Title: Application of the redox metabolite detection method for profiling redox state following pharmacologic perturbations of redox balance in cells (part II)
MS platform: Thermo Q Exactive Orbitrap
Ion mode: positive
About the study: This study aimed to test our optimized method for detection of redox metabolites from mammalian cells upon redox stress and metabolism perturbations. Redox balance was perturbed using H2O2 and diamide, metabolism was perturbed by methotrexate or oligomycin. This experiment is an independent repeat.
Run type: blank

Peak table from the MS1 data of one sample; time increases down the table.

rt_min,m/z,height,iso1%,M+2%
4.07,113.060,4.2e4,-,-
4.07,468.389,4.1e4,-,-
4.07,170.118,3.5e4,-,-
4.07,216.160,3.4e4,-,-
4.07,118.069,3.3e4,-,-
4.07,139.017,3.2e4,-,-
4.11,327.078,4.2e4,-,-
4.11,212.087,3.3e4,-,-
4.11,218.139,2.6e4,-,-
4.15,127.075,4.3e4,-,-
4.18,251.070,4.3e4,-,-
4.18,221.074,4.3e4,-,-
4.18,171.100,4.0e4,-,-
4.18,85.076,4.0e4,-,-
4.18,118.123,3.3e4,-,-
4.18,183.138,3.3e4,-,-
4.18,308.279,2.3e4,-,-
4.22,328.233,4.2e4,-,-
4.22,290.269,3.5e4,-,-
4.22,107.070,3.1e4,-,-
4.26,131.118,4.1e4,-,-
4.26,151.012,4.1e4,-,-
4.26,91.054,4.1e4,-,-
4.26,139.106,3.3e4,-,-
4.26,164.921,3.3e4,-,-
4.29,179.064,4.5e4,-,-
4.29,213.185,4.2e4,-,-
4.29,489.359,3.1e4,-,-
4.29,151.087,2.7e4,-,-
4.33,405.300,4.1e4,-,-
4.33,210.028,3.9e4,-,-
4.33,223.064,3.8e4,-,-
4.33,297.242,3.7e4,-,-
4.33,111.055,3.7e4,-,-
4.33,183.138,3.6e4,-,-
4.33,252.025,3.6e4,-,-
4.33,262.143,3.2e4,-,-
4.36,171.186,4.4e4,-,-
4.36,249.206,4.2e4,-,-
4.36,446.348,4.1e4,-,-
4.36,336.311,4.1e4,-,-
4.36,198.113,4.0e4,-,-
4.36,270.279,2.8e4,-,-
4.40,181.122,4.3e4,-,-
4.40,229.199,2.9e4,-,-
4.44,463.147,4.5e4,-,-
4.44,384.310,4.4e4,-,-
4.44,144.175,4.0e4,-,-
4.44,188.129,3.9e4,-,-
4.44,326.146,3.8e4,-,-
4.44,126.091,3.6e4,-,-
4.44,278.269,3.2e4,-,-
4.47,250.891,4.4e4,-,-
4.47,410.186,4.3e4,-,-
4.47,590.426,4.1e4,-,-
4.47,88.112,4.1e4,-,-
4.47,290.269,4.0e4,-,-
4.47,139.075,3.7e4,-,-
4.47,178.035,3.4e4,-,-
4.47,168.978,3.3e4,-,-
4.47,138.091,3.1e4,-,-
4.51,136.112,4.4e4,-,-
4.51,310.310,4.2e4,-,-
4.51,361.365,4.0e4,-,-
4.51,570.457,4.0e4,-,-
4.51,195.138,3.9e4,-,-
4.51,468.390,3.8e4,-,-
4.51,309.227,3.7e4,-,-
4.51,139.017,3.5e4,-,-
4.51,168.138,3.3e4,-,-
4.51,213.094,3.0e4,-,-
4.55,161.107,3.9e4,-,-
4.55,186.149,3.6e4,-,-
4.55,218.139,3.4e4,-,-
4.55,107.070,3.3e4,-,-
4.55,359.237,2.9e4,-,-
4.58,502.374,4.2e4,-,-
4.58,340.284,4.0e4,-,-
4.58,115.964,3.7e4,-,-
4.58,194.997,3.6e4,-,-
4.58,227.164,3.5e4,-,-
4.58,184.889,3.3e4,-,-
4.58,105.954,3.2e4,-,-
4.62,252.025,4.0e4,-,-
4.62,180.102,3.9e4,-,-
4.62,341.270,3.6e4,-,-
4.62,306.181,3.1e4,-,-
4.66,170.118,4.5e4,-,-
4.66,226.098,4.3e4,-,-
4.66,251.070,4.3e4,-,-
4.66,138.091,3.6e4,-,-
4.66,193.159,3.4e4,-,-
4.66,227.184,3.1e4,-,-
4.66,165.091,3.0e4,-,-
4.69,198.113,3.8e4,-,-
4.69,290.269,3.6e4,-,-
4.69,197.117,2.5e4,-,-
4.73,223.064,3.6e4,-,-
4.73,437.345,3.4e4,-,-
4.73,188.129,3.1e4,-,-
